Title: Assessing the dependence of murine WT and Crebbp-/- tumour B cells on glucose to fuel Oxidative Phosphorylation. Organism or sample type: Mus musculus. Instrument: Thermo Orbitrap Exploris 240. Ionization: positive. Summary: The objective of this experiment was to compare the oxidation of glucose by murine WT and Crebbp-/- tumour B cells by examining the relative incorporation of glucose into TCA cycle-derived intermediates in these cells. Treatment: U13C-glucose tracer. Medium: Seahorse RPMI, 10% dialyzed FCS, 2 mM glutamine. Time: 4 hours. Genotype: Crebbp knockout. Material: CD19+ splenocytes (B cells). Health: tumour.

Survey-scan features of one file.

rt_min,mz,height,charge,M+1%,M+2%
15.53,444.771,8.9e4,-,-,-
15.53,718.726,8.7e4,-,-,-
15.53,510.742,7.4e4,-,-,-
15.53,796.700,7.0e4,-,-,-
15.53,734.699,6.2e4,-,-,-
15.53,634.743,5.7e4,-,-,-
15.53,368.820,5.6e4,-,-,-
15.54,322.832,4.4e5,-,-,-
15.54,366.822,2.0e5,-,-,-
15.54,212.088,1.6e5,-,-,-
15.54,612.761,1.6e5,-,-,-
15.54,268.864,1.3e5,-,-,-
15.54,512.805,9.8e4,-,-,-
15.54,324.830,8.7e4,-,-,-
15.54,488.760,7.5e4,-,-,-
15.54,550.761,6.4e4,-,-,-
15.56,282.840,9.0e5,1,3,24
15.56,200.894,6.9e5,-,-,-
15.56,590.779,1.5e5,-,-,-
15.56,404.778,1.4e5,-,-,-
15.56,712.718,1.1e5,-,-,-
15.56,80.954,9.6e4,-,-,-
15.56,650.717,6.1e4,-,-,-
15.58,444.796,1.5e5,-,-,-
15.58,628.735,1.5e5,-,-,-
15.58,728.692,1.2e5,-,-,-
15.58,344.840,1.1e5,-,-,-
15.58,466.778,1.1e5,-,-,-
15.58,202.892,9.7e4,-,-,-
15.58,428.822,9.6e4,-,-,-
15.58,528.779,9.1e4,-,-,-
15.58,750.674,6.9e4,-,-,-
15.58,630.733,6.7e4,-,-,-
15.58,526.716,6.5e4,-,-,-
15.58,566.735,5.6e4,-,-,-
15.58,460.745,5.4e4,-,-,-
15.59,421.174,4.6e5,1,21,-
15.59,382.796,2.6e5,-,-,-
15.59,544.753,1.2e5,-,-,-
15.59,666.691,7.9e4,-,-,-
15.59,766.648,7.6e4,-,-,-
15.59,730.690,5.8e4,-,-,-
15.61,338.806,2.8e5,-,-,-
15.61,709.935,1.7e5,-,-,-
15.61,218.866,1.5e5,-,-,-
15.61,482.752,1.0e5,-,-,-
15.61,828.648,8.5e4,1,48,55
15.61,356.778,8.3e4,-,-,-
15.61,260.858,6.5e4,-,-,-
15.61,391.163,5.5e4,-,-,-
15.62,298.814,9.2e5,-,-,-
15.62,216.868,7.3e5,-,-,-
15.62,96.928,5.3e5,-,-,-
15.62,232.842,3.1e5,-,-,-
15.62,243.981,2.9e5,-,-,-
15.62,354.780,2.1e5,-,-,-
15.62,644.709,1.7e5,-,-,-
15.62,198.923,1.7e5,-,-,-
15.62,360.814,1.4e5,-,-,-
15.62,420.752,1.1e5,-,-,-
15.62,476.744,9.8e4,-,-,-
15.62,234.840,9.3e4,-,-,-
15.62,340.804,8.1e4,-,-,-
15.62,844.622,7.7e4,-,-,-
15.62,624.725,7.5e4,-,-,-
15.62,498.726,7.4e4,-,-,-
15.62,520.708,6.9e4,-,-,-
15.62,608.751,6.9e4,-,-,-
15.62,782.621,6.3e4,-,-,-
15.62,332.162,6.1e4,-,-,-
15.62,522.771,5.8e4,-,-,-
15.64,300.812,2.5e5,-,-,-
15.64,744.665,1.4e5,1,40,53
15.64,646.707,9.3e4,-,-,-
15.64,180.872,6.7e4,-,-,-
15.64,462.768,6.7e4,-,-,-
15.64,722.684,5.6e4,-,-,-
15.65,606.753,1.8e5,-,-,-
15.65,316.786,1.3e5,-,-,-
15.65,560.727,1.0e5,-,-,-
15.65,276.832,1.0e5,-,-,-
15.65,400.768,7.8e4,-,-,-
15.65,384.794,7.3e4,-,-,-
15.65,682.665,7.2e4,-,-,-
15.65,370.754,6.9e4,-,-,-
15.65,638.701,6.7e4,-,-,-
15.65,760.639,6.6e4,-,-,-
15.67,314.788,3.7e5,-,-,-
15.67,398.770,2.1e5,-,-,-
15.67,622.727,1.8e5,-,-,-
15.67,460.770,1.8e5,-,-,-
15.67,376.788,1.3e5,-,-,-
15.67,660.683,1.3e5,-,-,-
15.67,414.744,8.9e4,-,-,-
15.67,710.365,7.5e4,-,-,-
15.67,582.709,7.4e4,-,-,-
15.67,662.681,7.3e4,-,-,-
15.67,436.726,6.1e4,-,-,-
15.68,277.095,1.1e5,-,-,-
15.68,288.007,7.6e4,-,-,-
15.68,504.734,6.6e4,-,-,-
15.68,706.709,6.4e4,-,-,-
15.70,251.054,4.2e5,-,-,-
15.75,232.040,1.1e5,-,-,-
15.75,812.674,6.3e4,-,-,-
15.76,194.085,5.7e5,-,-,-
15.76,252.049,3.1e5,1,9,-
15.76,213.101,8.0e4,-,-,-
15.78,828.089,9.4e4,-,-,-
15.79,252.047,1.3e5,1,20,-
15.79,574.805,1.0e5,-,-,-
15.79,621.319,6.6e4,-,-,-
15.81,428.796,6.5e4,-,-,-
15.81,696.744,5.5e4,-,-,-
15.83,196.878,7.4e4,-,-,-
15.83,218.860,6.8e4,-,-,-
15.83,258.852,6.4e4,-,-,-
15.83,238.891,5.5e4,-,-,-
15.84,244.191,5.9e4,-,-,-
15.86,144.927,7.0e5,-,-,-
15.86,250.892,4.6e5,-,-,-
15.86,128.954,3.8e5,-,-,-
15.86,184.920,3.5e5,-,-,-
15.86,306.858,2.8e5,-,-,-
15.86,290.884,2.1e5,-,-,-
15.86,234.918,1.7e5,-,-,-
15.86,372.830,1.5e5,-,-,-
15.86,350.848,1.4e5,-,-,-
15.86,356.856,1.0e5,-,-,-
15.86,334.874,9.4e4,-,-,-
15.86,274.910,9.0e4,-,-,-
15.86,412.823,7.7e4,-,-,-
15.86,558.831,6.5e4,-,-,-
15.86,596.788,6.1e4,-,-,-
15.86,412.848,6.0e4,-,-,-
15.86,434.830,5.4e4,-,-,-
15.87,710.221,1.3e5,-,-,-
15.87,212.138,5.3e4,-,-,-
15.89,104.071,8.8e5,-,-,-
15.89,178.903,7.7e4,-,-,-
15.91,212.088,3.2e5,-,-,-
15.91,242.878,6.7e4,-,-,-
15.91,377.997,6.1e4,-,-,-
15.92,218.896,9.8e4,-,-,-
15.92,182.949,5.9e4,-,-,-
15.94,212.098,6.2e5,-,-,-
15.94,312.026,9.6e4,-,-,-
15.94,202.918,6.0e4,-,-,-
15.96,710.078,1.3e5,-,-,-
15.96,202.886,8.3e4,-,-,-
15.96,272.033,7.0e4,-,-,-
15.97,212.089,3.8e5,-,-,-
15.97,228.007,1.0e5,-,-,-
15.97,209.069,6.2e4,-,-,-
15.97,710.508,5.9e4,-,-,-
15.99,128.954,3.5e5,-,-,-
15.99,180.904,1.3e5,-,-,-
15.99,277.199,6.2e4,-,-,-
16.04,672.227,1.2e5,-,-,-
16.06,194.085,8.3e5,-,-,-
16.06,461.139,4.3e5,-,-,-
16.06,453.152,8.1e4,-,-,-
16.07,284.867,7.6e4,-,-,-
16.09,709.792,1.2e5,-,-,-
16.09,827.756,5.7e4,-,-,-
16.09,288.144,5.7e4,-,-,-
16.12,101.079,3.7e5,-,-,-
16.12,128.954,3.7e5,-,-,-
16.14,146.165,6.0e4,-,-,-
16.14,463.136,5.9e4,-,-,-
16.15,104.071,1.1e6,-,-,-
16.15,102.055,5.5e5,-,-,-
16.15,168.946,1.4e5,-,-,-
16.20,194.085,9.7e5,-,-,-
16.20,140.972,5.4e4,-,-,-
16.22,102.055,5.4e5,-,-,-
16.22,228.196,1.9e5,-,-,-
16.22,129.066,6.9e4,-,-,-
16.24,175.133,6.1e4,-,-,-
16.24,621.569,5.8e4,-,-,-
16.25,212.099,7.7e5,-,-,-
16.25,101.079,3.6e5,1,8,-
16.25,362.023,8.0e4,-,-,-
16.25,329.005,5.4e4,-,-,-
16.27,186.912,8.7e4,-,-,-
16.27,376.018,6.5e4,-,-,-
16.28,276.196,3.0e5,-,-,-
16.30,212.089,4.0e5,-,-,-
16.30,296.052,1.5e5,-,-,-
16.30,164.930,1.5e5,-,-,-
16.30,218.949,9.0e4,-,-,-
16.30,100.074,5.8e4,-,-,-
16.30,289.139,5.6e4,-,-,-
16.32,621.444,6.3e4,-,-,-
16.32,268.893,6.2e4,-,-,-
16.33,90.091,4.8e5,-,-,-
16.33,709.648,5.6e4,-,-,-
16.37,102.055,5.7e5,-,-,-
16.38,186.124,5.6e5,-,-,-
16.38,128.082,1.6e5,-,-,-
16.38,92.071,7.1e4,-,-,-
16.38,242.158,5.9e4,-,-,-
16.50,102.055,5.2e5,-,-,-
16.50,172.133,6.9e4,-,-,-
16.51,503.230,6.3e4,-,-,-
16.53,188.092,5.5e4,-,-,-
16.55,405.200,3.0e5,-,-,-
16.55,142.948,1.0e5,-,-,-
16.55,212.139,7.5e4,-,-,-
16.55,407.192,6.4e4,-,-,-
16.56,621.319,5.6e4,-,-,-
16.58,234.074,1.1e5,-,-,-
16.58,397.686,9.2e4,-,-,-
16.59,340.123,5.5e4,-,-,-
16.61,212.099,9.7e5,-,-,-
16.61,212.102,3.6e5,-,-,-
16.61,828.257,9.3e4,-,-,-
16.63,90.091,4.6e5,-,-,-
16.63,175.133,6.8e4,-,-,-
16.64,102.055,5.4e5,-,-,-
16.68,212.088,5.1e5,-,-,-
16.68,101.079,4.0e5,-,-,-
16.68,511.733,2.3e5,1,20,-
16.68,296.926,1.2e5,-,-,-
16.68,550.709,8.1e4,-,-,-
16.68,445.667,8.1e4,-,-,-
16.68,621.444,8.1e4,-,-,-
16.68,186.944,7.7e4,-,-,-
16.69,212.110,8.7e4,-,-,-
16.71,406.189,6.7e5,-,-,-
16.71,212.052,6.6e4,-,-,-
16.73,212.090,4.0e5,-,-,-
16.74,657.256,1.4e5,-,-,-
16.76,196.967,5.4e4,-,-,-
16.78,339.621,1.9e5,-,-,-
16.78,202.922,1.2e5,-,-,-
16.78,374.904,8.8e4,-,-,-
16.81,447.161,1.3e5,1,22,-
16.83,406.202,7.4e4,-,-,-
16.86,194.118,1.1e6,-,-,-
16.87,171.149,2.8e5,-,-,-
16.87,297.960,7.0e4,-,-,-
16.87,220.133,6.0e4,-,-,-
16.89,397.184,2.2e5,-,-,-
16.89,162.929,1.1e5,-,-,-
16.89,354.036,1.1e5,-,-,-
16.89,219.983,6.7e4,-,-,-
16.91,656.253,6.4e5,-,-,-
16.91,406.691,2.4e5,-,-,-
16.91,582.273,1.4e5,-,-,-
16.91,327.008,5.9e4,-,-,-
16.92,658.248,8.4e4,-,-,-
16.92,261.121,5.6e4,-,-,-
16.95,616.288,6.0e4,-,-,-
16.97,512.235,9.8e4,-,-,-
16.97,578.274,9.7e4,-,-,-
16.97,120.066,6.3e4,-,-,-
16.99,236.073,2.7e5,-,-,-
16.99,212.137,9.5e4,-,-,-
17.00,102.055,5.9e5,-,-,-
17.00,175.133,6.7e4,-,-,-
17.02,236.081,5.9e4,-,-,-
17.04,97.040,5.4e4,-,-,-
17.05,102.055,6.0e5,-,-,-
17.05,502.728,1.3e5,-,-,-
17.07,212.075,6.3e4,-,-,-
17.09,186.124,5.0e5,-,-,-
17.09,84.044,1.1e5,-,-,-
17.09,122.006,7.1e4,-,-,-
17.10,263.146,1.2e5,-,-,-
17.12,118.086,6.4e5,-,-,-
17.12,212.105,2.2e5,-,-,-
17.12,175.133,6.5e4,-,-,-
17.15,212.088,5.0e5,-,-,-
17.15,425.179,9.2e4,-,-,-
17.15,827.923,6.2e4,-,-,-
17.17,446.169,2.3e5,-,-,-
17.18,710.221,8.3e4,-,-,-
17.20,710.078,1.1e5,-,-,-
17.22,185.092,6.4e4,-,-,-
17.23,212.107,9.7e4,-,-,-
17.27,343.164,8.6e4,-,-,-
17.27,710.365,5.3e4,-,-,-
17.30,102.055,6.1e5,-,-,-
17.30,601.287,5.7e4,-,-,-
17.32,100.078,6.1e4,-,-,-
17.32,380.174,6.0e4,-,-,-
17.33,423.183,9.2e5,-,-,-
17.33,216.066,1.0e5,-,-,-
17.33,388.197,5.4e4,-,-,-
17.38,213.095,5.5e5,-,-,-
17.38,600.284,1.8e5,-,-,-
17.40,212.089,6.2e5,-,-,-
17.40,198.001,9.5e4,-,-,-
17.41,96.957,8.7e4,-,-,-
17.41,351.938,8.0e4,-,-,-
17.41,174.001,7.3e4,-,-,-
17.43,101.079,3.9e5,-,-,-
17.43,315.159,2.1e5,-,-,-
17.43,290.123,1.7e5,-,-,-
17.43,424.187,1.6e5,-,-,-
17.43,323.175,1.4e5,-,-,-
17.43,709.792,9.2e4,-,-,-
17.45,97.991,2.3e5,-,-,-
17.45,270.148,6.4e4,-,-,-
17.46,291.069,1.1e5,-,-,-
17.46,143.040,5.9e4,-,-,-
17.48,709.935,8.7e4,-,-,-
17.50,76.076,7.8e4,-,-,-
17.51,428.276,5.3e4,-,-,-
17.53,114.055,6.2e4,-,-,-
17.55,88.076,2.1e5,-,-,-
17.55,100.074,6.1e4,-,-,-
17.56,382.201,1.7e5,-,-,-
17.56,257.153,1.0e5,-,-,-
17.56,168.096,7.6e4,-,-,-
17.56,126.055,7.4e4,-,-,-
17.58,194.118,1.1e6,-,-,-
17.58,144.066,6.4e4,-,-,-
17.58,256.166,5.3e4,-,-,-
17.60,187.108,8.5e4,-,-,-
17.60,224.128,7.2e4,-,-,-
17.63,212.089,7.1e5,-,-,-
17.63,101.071,5.7e4,-,-,-
17.63,206.103,5.3e4,-,-,-
17.64,102.055,5.9e5,-,-,-
17.64,212.088,5.0e5,-,-,-
17.64,212.109,8.9e4,-,-,-
17.64,621.569,5.3e4,-,-,-
17.66,214.099,5.3e5,-,-,-
17.66,160.097,1.0e5,-,-,-
17.66,274.944,6.0e4,-,-,-
17.66,176.092,6.0e4,-,-,-
17.68,273.960,1.3e5,-,-,-
17.68,212.138,1.1e5,-,-,-
17.69,301.147,9.9e4,-,-,-
17.69,196.080,7.9e4,-,-,-
17.69,175.133,6.8e4,-,-,-
17.69,250.994,6.3e4,-,-,-
17.71,90.091,4.5e5,-,-,-
17.71,212.053,9.6e4,-,-,-
17.71,215.103,7.9e4,-,-,-
17.71,128.071,7.5e4,-,-,-
17.73,194.118,1.0e6,-,-,-
17.73,94.065,1.4e5,-,-,-
17.73,254.064,6.6e4,-,-,-
17.76,102.055,5.8e5,-,-,-
17.76,274.057,8.6e4,-,-,-
17.77,292.142,9.8e4,-,-,-
17.79,190.107,1.4e5,-,-,-
17.81,102.055,6.7e5,-,-,-
17.82,233.967,8.5e4,-,-,-
17.84,197.017,1.0e5,-,-,-
17.84,212.112,5.9e4,-,-,-
17.86,213.092,1.8e5,-,-,-
17.86,212.137,1.1e5,-,-,-
17.89,828.424,5.3e4,-,-,-
17.92,90.091,4.3e5,1,6,-
17.92,168.069,1.0e5,-,-,-
17.95,95.061,1.0e6,-,-,-
17.95,212.102,5.5e5,-,-,-
17.95,175.133,5.8e4,-,-,-
17.97,300.645,2.8e5,-,-,-
17.97,274.994,5.4e4,-,-,-
17.99,102.055,6.6e5,-,-,-
17.99,709.792,7.5e4,-,-,-
18.04,195.088,1.2e5,-,-,-
18.04,100.074,5.7e4,-,-,-
18.05,271.144,2.4e5,-,-,-
18.12,450.011,6.8e4,-,-,-
18.14,212.090,5.2e5,-,-,-
18.17,102.055,6.6e5,-,-,-
18.17,175.133,6.2e4,-,-,-
18.17,212.113,5.9e4,-,-,-
18.23,104.071,1.1e6,-,-,-
18.23,212.103,4.8e5,-,-,-
18.23,212.107,1.8e5,-,-,-
18.25,139.018,1.2e5,-,-,-
18.31,212.138,8.0e4,-,-,-
18.33,102.055,6.4e5,-,-,-
18.35,291.640,3.3e5,-,-,-
18.36,212.089,5.5e5,-,-,-
18.36,90.091,4.1e5,-,-,-
18.40,194.085,1.0e6,-,-,-
18.40,212.099,8.8e5,-,-,-
18.48,212.138,6.2e4,-,-,-
18.50,194.118,7.1e5,-,-,-
18.50,212.052,6.7e4,-,-,-
18.51,104.071,9.5e5,-,-,-
18.53,102.055,6.5e5,-,-,-
18.55,212.089,3.7e5,-,-,-
18.55,123.040,1.8e5,-,-,-
18.58,212.102,3.3e5,1,8,-
18.58,119.040,1.1e5,-,-,-
18.58,212.137,5.5e4,-,-,-
18.60,462.147,8.9e4,-,-,-
18.66,102.055,6.6e5,1,7,-
18.71,212.089,2.8e5,-,-,-
18.73,98.071,8.6e4,-,-,-
18.82,212.090,2.8e5,-,-,-
